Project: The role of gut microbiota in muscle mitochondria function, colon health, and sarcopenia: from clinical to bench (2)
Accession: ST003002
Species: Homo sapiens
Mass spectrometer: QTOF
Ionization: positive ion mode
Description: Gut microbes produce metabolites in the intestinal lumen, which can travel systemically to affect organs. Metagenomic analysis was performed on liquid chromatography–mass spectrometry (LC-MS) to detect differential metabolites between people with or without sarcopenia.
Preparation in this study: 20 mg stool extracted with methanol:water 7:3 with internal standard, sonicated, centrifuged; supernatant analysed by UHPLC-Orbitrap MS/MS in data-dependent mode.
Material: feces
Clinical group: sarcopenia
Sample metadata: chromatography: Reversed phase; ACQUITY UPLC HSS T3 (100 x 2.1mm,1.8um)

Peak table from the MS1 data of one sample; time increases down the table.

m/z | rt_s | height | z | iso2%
241.098 | 193 | 6.5e2 | - | -
223.124 | 193 | 5.7e2 | - | -
107.086 | 193 | 2.6e2 | - | -
362.240 | 194 | 6.9e2 | - | -
269.137 | 194 | 6.5e2 | - | -
339.191 | 194 | 4.3e2 | - | -
256.132 | 194 | 4.2e2 | - | -
301.118 | 194 | 3.5e2 | - | -
231.170 | 194 | 3.2e2 | - | -
243.116 | 194 | 3.1e2 | - | -
125.025 | 194 | 3.0e2 | - | -
104.993 | 194 | 2.9e2 | - | -
249.111 | 194 | 4.5e2 | - | -
309.131 | 194 | 4.4e2 | - | -
253.143 | 194 | 3.9e2 | - | -
307.116 | 194 | 3.8e2 | - | -
130.159 | 194 | 2.8e2 | - | -
70.065 | 194 | 2.5e2 | - | -
453.209 | 195 | 1.3e3 | - | -
209.117 | 195 | 8.9e2 | - | -
185.116 | 195 | 6.2e2 | - | -
415.253 | 195 | 6.1e2 | - | -
145.134 | 195 | 4.3e2 | - | -
237.157 | 195 | 8.8e2 | - | -
99.044 | 195 | 7.0e2 | - | -
423.125 | 195 | 5.4e2 | - | -
281.136 | 195 | 4.1e2 | - | -
279.121 | 195 | 3.9e2 | - | -
97.065 | 195 | 3.0e2 | - | -
349.178 | 195 | 2.9e2 | - | -
359.228 | 196 | 6.8e2 | - | -
283.112 | 196 | 5.6e2 | - | -
191.107 | 196 | 3.2e2 | - | -
123.081 | 196 | 2.6e2 | - | -
258.206 | 196 | 1.0e3 | - | -
311.146 | 196 | 4.7e2 | - | -
542.329 | 196 | 3.4e2 | - | -
237.121 | 197 | 5.6e2 | - | -
245.095 | 197 | 5.6e2 | - | -
211.133 | 197 | 5.5e2 | - | -
282.191 | 197 | 1.2e3 | - | -
373.243 | 197 | 8.4e2 | - | -
332.217 | 197 | 6.1e2 | - | -
287.146 | 197 | 4.6e2 | - | -
303.121 | 197 | 4.1e2 | - | -
113.963 | 198 | 2.6e2 | - | -
302.207 | 199 | 4.4e2 | - | -
177.948 | 199 | 3.1e2 | - | -
273.136 | 200 | 3.8e2 | - | -
516.301 | 200 | 9.8e2 | - | -
521.254 | 200 | 9.6e2 | - | -
359.228 | 201 | 3.8e2 | - | -
279.170 | 202 | 1.0e3 | - | -
342.169 | 202 | 4.1e2 | - | -
332.218 | 203 | 4.1e2 | - | -
68.994 | 203 | 3.3e2 | - | -
497.235 | 203 | 1.1e3 | - | -
180.102 | 203 | 6.0e2 | - | -
459.278 | 203 | 3.8e2 | - | -
376.222 | 204 | 7.1e2 | - | -
194.154 | 204 | 5.0e2 | - | -
269.136 | 204 | 4.8e2 | - | -
135.081 | 204 | 4.8e2 | - | -
253.104 | 204 | 2.8e2 | - | -
305.160 | 204 | 1.3e3 | - | -
419.003 | 204 | 6.7e2 | - | -
207.065 | 204 | 6.3e2 | - | -
316.223 | 204 | 3.9e2 | - | -
321.094 | 205 | 1.4e3 | - | -
421.000 | 205 | 6.1e2 | - | -
171.092 | 205 | 5.8e2 | - | -
253.144 | 205 | 3.5e2 | - | -
130.159 | 205 | 3.2e2 | - | -
239.129 | 205 | 2.8e2 | - | -
391.099 | 205 | 1.0e3 | - | -
281.092 | 205 | 8.0e2 | - | -
374.228 | 205 | 7.7e2 | - | -
323.148 | 205 | 3.9e2 | - | -
302.207 | 206 | 5.4e2 | - | -
213.043 | 206 | 3.4e2 | - | -
184.143 | 206 | 3.4e2 | - | -
344.254 | 207 | 5.9e2 | - | -
230.175 | 207 | 5.2e2 | - | -
577.232 | 207 | 9.5e2 | - | -
441.212 | 207 | 5.8e2 | - | -
311.146 | 207 | 2.5e2 | - | -
214.144 | 208 | 9.5e2 | - | -
165.090 | 208 | 6.6e2 | - | -
164.143 | 208 | 5.6e2 | - | -
565.282 | 208 | 1.2e3 | - | -
184.096 | 208 | 1.1e3 | - | -
279.207 | 208 | 5.1e2 | - | -
113.963 | 208 | 3.0e2 | - | -
249.073 | 209 | 9.2e2 | - | -
109.065 | 209 | 8.3e2 | - | -
191.069 | 209 | 4.3e2 | - | -
209.081 | 209 | 1.0e3 | - | -
160.134 | 209 | 3.6e2 | - | -
255.121 | 209 | 2.4e2 | - | -
339.202 | 210 | 5.5e2 | - | -
